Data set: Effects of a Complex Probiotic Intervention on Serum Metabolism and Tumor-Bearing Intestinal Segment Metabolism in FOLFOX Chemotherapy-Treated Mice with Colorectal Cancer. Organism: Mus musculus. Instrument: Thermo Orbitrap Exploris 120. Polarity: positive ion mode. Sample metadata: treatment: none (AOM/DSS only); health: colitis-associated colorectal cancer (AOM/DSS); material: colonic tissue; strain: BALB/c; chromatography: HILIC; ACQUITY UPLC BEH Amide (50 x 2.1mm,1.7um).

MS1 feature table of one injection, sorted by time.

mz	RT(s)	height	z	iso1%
583.339	81	1.0e5	-	-
554.287	81	4.4e5	1	27
568.243	81	1.2e5	-	-
226.159	81	1.0e5	-	-
143.082	81	1.0e5	-	-
139.050	82	8.4e5	-	-
240.232	82	3.2e5	-	-
341.243	82	2.5e5	-	-
121.039	82	1.9e5	-	-
365.277	82	1.8e5	-	-
552.365	82	1.6e5	-	-
502.389	82	1.2e5	-	-
530.287	83	1.0e6	1	28
552.269	83	1.9e5	1	30
381.251	83	1.6e5	-	-
98.919	83	1.3e5	-	-
480.405	83	9.4e5	1	30
258.144	83	7.3e5	1	13
162.066	83	6.9e5	-	-
296.100	83	2.8e5	-	-
330.111	83	2.2e5	-	-
464.373	83	1.5e5	-	-
74.060	84	3.5e5	-	-
227.139	84	2.5e5	-	-
147.055	84	1.1e5	-	-
476.373	85	1.5e6	1	33
456.405	85	1.1e6	1	34
478.389	85	6.1e5	1	33
508.303	85	3.2e5	1	30
337.085	85	1.9e5	-	-
280.127	85	1.9e5	-	-
302.088	85	1.4e6	-	-
440.373	85	5.2e5	1	33
472.342	85	5.0e5	1	31
257.124	85	2.1e5	-	-
566.381	85	1.1e5	-	-
271.274	86	2.3e5	-	-
362.120	86	2.2e5	-	-
339.141	86	1.2e5	-	-
208.071	86	1.2e5	-	-
127.073	86	1.0e5	-	-
482.324	86	9.8e4	-	-
291.049	87	8.2e5	-	-
248.064	87	6.0e5	-	-
264.038	87	5.6e5	-	-
275.075	87	4.9e5	-	-
253.093	87	1.7e5	-	-
409.198	87	1.4e5	-	-
230.113	87	1.0e5	-	-
438.358	87	2.0e5	1	32
113.046	88	3.9e5	-	-
442.389	88	3.0e5	1	28
126.102	88	2.8e5	-	-
474.358	88	2.1e5	1	36
75.055	88	1.8e5	-	-
193.144	88	1.8e5	-	-
327.106	88	1.4e5	-	-
311.132	88	1.2e5	-	-
114.892	88	1.2e5	-	-
289.150	89	2.7e5	-	-
369.117	89	1.5e5	-	-
290.991	89	1.5e5	-	-
353.143	89	1.3e5	-	-
220.044	89	4.6e5	-	-
96.922	89	4.1e5	-	-
156.040	89	3.8e5	-	-
236.018	89	3.6e5	-	-
334.100	89	3.1e5	-	-
470.326	89	3.0e5	1	35
306.965	89	2.2e5	-	-
264.053	89	1.9e5	-	-
203.015	89	1.6e5	-	-
331.161	89	1.3e5	-	-
218.989	89	1.3e5	-	-
361.991	89	1.2e5	-	-
269.009	89	1.1e5	-	-
341.122	89	1.0e5	-	-
112.087	89	1.0e5	-	-
303.166	89	9.9e4	-	-
385.378	90	6.4e5	1	25
178.071	90	5.2e5	-	-
112.896	90	3.5e5	-	-
80.948	91	2.7e5	-	-
105.066	91	2.1e5	-	-
175.954	91	1.3e5	-	-
166.072	91	1.4e6	1	5
538.350	91	6.3e5	1	33
136.062	92	1.1e6	-	-
412.342	92	3.9e5	1	28
446.326	92	3.4e5	-	-
187.068	92	1.8e5	-	-
365.134	92	1.6e5	-	-
204.061	92	1.4e5	-	-
179.013	92	1.3e5	-	-
131.081	92	1.3e5	-	-
74.099	92	1.2e5	-	-
118.032	93	1.0e6	-	-
139.914	93	5.9e5	-	-
164.057	93	4.4e5	-	-
414.358	93	1.4e6	1	30
240.866	93	9.9e4	-	-
155.054	94	1.5e6	-	-
133.072	94	9.2e5	-	-
171.028	94	5.5e5	-	-
271.092	94	3.9e5	-	-
90.066	94	1.4e5	-	-
410.326	94	1.2e5	-	-
263.142	95	1.8e6	1	11
201.937	95	6.0e5	-	-
185.963	95	5.6e5	-	-
217.911	95	3.9e5	-	-
143.995	95	3.2e5	-	-
302.888	95	1.3e5	-	-
204.995	95	1.1e5	-	-
286.914	95	1.1e5	-	-
130.086	95	1.1e5	-	-
447.330	95	1.1e5	-	-
594.376	95	1.0e5	-	-
318.181	95	3.1e5	-	-
123.988	95	2.3e5	-	-
336.101	95	2.1e5	-	-
808.639	95	1.3e5	-	-
85.029	95	1.1e5	-	-
157.061	95	1.0e5	-	-
130.050	95	1.0e5	-	-
225.090	96	8.7e5	-	-
422.326	96	3.9e5	1	30
196.083	96	1.9e5	-	-
733.621	96	1.9e5	-	-
229.060	96	1.5e5	-	-
438.298	96	1.2e5	-	-
936.616	96	1.1e5	-	-
835.665	97	1.1e6	1	53
113.071	97	3.4e5	-	-
182.048	97	3.0e5	-	-
219.076	97	2.8e5	-	-
90.410	97	2.7e5	-	-
191.117	97	1.6e5	-	-
244.129	97	1.3e5	-	-
90.521	97	1.3e5	-	-
245.034	97	1.2e5	-	-
330.012	97	1.1e5	-	-
809.653	97	1.7e6	1	49
833.650	97	1.2e6	1	58
849.624	97	7.6e5	1	49
851.639	97	6.3e5	1	49
90.186	97	3.4e5	-	-
312.130	97	2.9e5	-	-
807.636	97	2.6e5	-	-
831.635	97	2.1e5	1	63
90.297	97	1.5e5	-	-
452.314	97	1.5e5	-	-
934.602	97	1.1e5	-	-
186.112	97	1.0e5	-	-
785.652	98	1.4e6	1	47
787.666	98	5.9e5	1	48
799.668	98	4.2e5	1	44
464.386	98	3.0e5	-	-
394.295	98	2.8e5	-	-
384.310	98	1.6e5	-	-
847.608	98	1.2e5	-	-
823.607	98	1.2e5	-	-
797.653	98	1.2e5	-	-
165.047	98	1.2e5	-	-
180.088	98	1.1e5	-	-
590.454	98	1.0e5	-	-
386.326	99	1.4e6	1	25
743.546	99	6.0e5	1	56
728.577	99	3.8e5	-	-
78.399	99	3.0e5	-	-
805.620	99	1.6e5	-	-
227.114	99	1.6e5	-	-
431.275	99	1.2e5	-	-
275.134	99	1.1e5	-	-
783.637	99	1.2e6	1	52
293.059	99	6.6e5	1	16
396.311	99	3.8e5	1	23
335.127	99	3.2e5	-	-
158.972	99	2.5e5	-	-
380.185	99	2.2e5	-	-
275.160	99	1.3e5	-	-
691.575	99	1.1e5	-	-
757.622	100	1.5e6	1	47
759.637	100	1.2e6	1	47
123.941	100	6.5e5	-	-
281.099	100	3.6e5	-	-
102.091	100	2.9e5	-	-
781.621	100	2.8e5	1	37
358.295	100	2.2e5	-	-
208.918	100	2.1e5	-	-
779.605	100	2.0e5	1	49
194.066	100	1.2e5	-	-
382.295	100	1.1e5	-	-
392.279	101	8.2e5	1	26
562.423	101	2.0e5	-	-
224.892	101	1.9e5	-	-
415.291	101	1.8e5	-	-
677.559	101	1.6e5	-	-
286.089	101	1.4e6	1	10
124.024	101	1.1e6	-	-
184.003	101	9.0e5	-	-
370.295	101	8.4e5	1	23
298.114	101	8.3e5	-	-
107.967	101	7.9e5	-	-
168.025	101	7.7e5	-	-
387.041	101	3.5e5	-	-
336.138	101	2.5e5	-	-
336.070	101	2.2e5	-	-
745.623	101	2.2e5	-	-
126.022	101	2.2e5	-	-
371.067	101	2.2e5	-	-
259.103	101	2.1e5	-	-
320.097	101	2.0e5	-	-
142.976	101	1.8e5	-	-
360.022	101	1.6e5	-	-
344.048	101	1.3e5	-	-
743.607	101	1.2e5	-	-
403.015	101	1.1e5	-	-
305.028	101	9.9e4	-	-
753.589	102	1.4e6	1	45
302.063	102	1.1e6	1	11
548.407	102	4.1e5	-	-
379.295	102	2.7e5	-	-
436.355	102	1.7e5	-	-
152.070	102	1.2e5	-	-
337.142	102	1.1e5	-	-
349.073	102	9.8e4	-	-
769.561	103	9.4e5	1	43
751.573	103	6.3e5	1	48
81.290	103	4.9e5	-	-
767.545	103	4.2e5	-	-
598.387	103	2.6e5	1	35
126.066	103	2.0e5	-	-
81.401	103	1.9e5	-	-
308.043	103	1.5e5	-	-
329.149	103	1.6e6	1	19
368.279	103	3.8e5	-	-
739.573	103	2.6e5	-	-
81.066	103	2.6e5	-	-
600.401	103	2.4e5	-	-
304.150	103	1.3e5	-	-
139.123	103	1.3e5	-	-
714.559	104	1.8e6	2	89
78.398	104	1.4e6	-	-
205.060	104	1.2e6	1	10
826.507	104	9.7e5	1	46
80.618	104	9.6e5	-	-
988.656	104	9.3e5	1	47
810.532	104	8.4e5	1	46
82.393	104	6.7e5	-	-
534.392	104	5.9e5	1	35
761.628	104	5.1e5	-	-
788.540	104	4.5e5	1	54
842.480	104	4.4e5	-	-
804.517	104	4.1e5	-	-
1004.628	104	3.9e5	-	-
596.371	104	3.7e5	-	-
80.729	104	3.6e5	-	-
115.086	104	3.1e5	-	-
139.988	104	2.9e5	-	-
371.264	104	2.6e5	-	-
175.896	104	2.5e5	-	-
391.777	104	2.4e5	-	-
614.484	104	1.7e5	-	-
144.032	104	1.6e5	-	-
801.542	104	1.5e5	-	-
209.201	104	1.1e5	-	-
723.542	105	1.5e6	1	46
184.073	105	1.3e6	-	-
739.514	105	1.2e6	1	52
77.951	105	1.0e6	-	-
722.547	105	9.5e5	2	89
726.057	105	8.8e5	-	-
383.789	105	4.7e5	-	-
78.063	105	4.3e5	-	-
532.375	105	3.7e5	-	-
781.549	105	3.1e5	-	-
757.554	105	2.9e5	-	-
785.566	105	2.7e5	-	-
594.351	105	2.7e5	-	-
152.056	105	2.4e5	-	-
592.336	105	2.4e5	-	-
304.165	105	2.3e5	-	-
610.325	105	2.2e5	-	-
606.295	105	1.5e6	1	41
199.999	105	9.1e5	-	-
530.359	105	7.1e5	-	-
518.360	105	5.5e5	-	-
550.386	105	5.3e5	-	-
711.542	105	4.8e5	1	40
727.515	105	3.9e5	-	-
87.044	105	3.5e5	-	-
76.618	105	3.0e5	-	-
170.023	105	1.4e5	-	-
225.029	105	1.4e5	-	-
140.985	105	1.1e5	-	-
344.279	106	1.7e6	1	21
590.321	106	1.6e6	1	33
183.061	106	1.3e6	-	-
142.035	106	1.0e6	1	14
178.134	106	9.0e5	-	-
697.524	106	4.7e5	-	-
602.392	106	4.6e5	-	-
267.072	106	4.6e5	-	-
201.087	106	3.7e5	-	-
75.061	106	2.8e5	-	-
328.103	106	2.8e5	-	-
148.042	106	2.4e5	-	-
160.045	106	1.8e5	-	-
356.279	106	1.7e5	-	-
125.025	106	1.3e5	-	-
195.149	106	1.2e5	-	-
186.036	106	1.2e5	-	-
111.055	107	1.5e6	-	-
279.079	107	1.3e6	1	14
545.321	107	6.8e5	-	-
514.327	107	6.6e5	-	-
418.316	107	3.1e5	-	-
337.237	107	2.5e5	-	-
630.448	107	2.0e5	-	-
156.076	107	1.9e5	-	-
199.039	107	1.8e5	-	-
584.312	107	1.2e6	-	-
167.048	107	1.0e6	-	-
924.558	107	2.5e5	-	-
673.529	107	2.3e5	-	-
661.527	107	1.6e5	-	-
504.286	108	1.5e6	-	-
528.307	108	1.4e6	1	34
200.996	108	5.8e5	-	-
89.034	108	4.5e5	-	-
831.693	108	4.1e5	-	-
512.309	108	3.6e5	-	-
628.433	108	3.4e5	-	-
342.263	108	2.4e5	-	-
568.280	108	2.3e5	-	-
141.005	108	1.7e5	-	-
78.956	108	1.4e5	-	-
592.433	109	1.9e6	1	34
945.661	109	1.2e6	-	-
1001.691	109	8.4e5	-	-
538.397	109	8.1e5	-	-
548.275	109	7.7e5	-	-
564.248	109	5.4e5	-	-
558.322	109	5.3e5	-	-
476.313	109	4.1e5	-	-
100.112	109	1.8e5	-	-
161.071	109	1.6e5	-	-
152.118	109	1.2e5	-	-
558.295	109	1.5e6	1	21
627.534	109	1.4e6	1	45
604.433	109	1.4e6	1	32
510.354	109	1.2e6	-	-
983.644	109	1.2e6	1	71
909.545	109	1.2e6	1	52
240.232	109	1.1e6	-	-
887.562	109	1.1e6	1	53
925.518	109	1.0e6	1	47
602.417	109	9.6e5	-	-
985.657	109	9.3e5	1	56
999.677	109	8.0e5	-	-
949.599	109	6.8e5	-	-
524.250	109	6.6e5	-	-
546.305	109	6.0e5	-	-
508.278	109	5.3e5	-	-
549.279	109	4.9e5	-	-
565.254	109	4.0e5	-	-
98.975	109	3.4e5	-	-
625.518	109	3.3e5	-	-
923.503	109	2.7e5	-	-
616.374	109	2.6e5	-	-
222.055	109	2.1e5	-	-
157.974	109	1.8e5	-	-
97.039	109	1.8e5	-	-
199.001	110	1.4e6	-	-
508.339	110	1.3e6	1	29
566.417	110	9.6e5	-	-
925.602	110	9.0e5	-	-
979.604	110	7.8e5	-	-
524.275	110	7.6e5	-	-
228.098	110	7.0e5	-	-
554.255	110	5.3e5	-	-
540.248	110	4.9e5	-	-
598.386	110	4.6e5	-	-
932.616	110	4.4e5	-	-
474.295	110	4.0e5	-	-
982.628	110	2.8e5	-	-
976.678	110	2.1e5	-	-
184.077	110	1.8e5	-	-
534.295	111	1.9e6	1	32
484.279	111	1.1e6	1	26
516.301	111	9.4e5	1	26
957.629	111	8.7e5	-	-
500.254	111	6.9e5	-	-
939.580	111	4.0e5	-	-
498.288	111	3.7e5	-	-
596.370	111	3.4e5	-	-
811.603	111	2.6e5	-	-
401.275	111	2.5e5	-	-
785.585	111	2.1e5	-	-
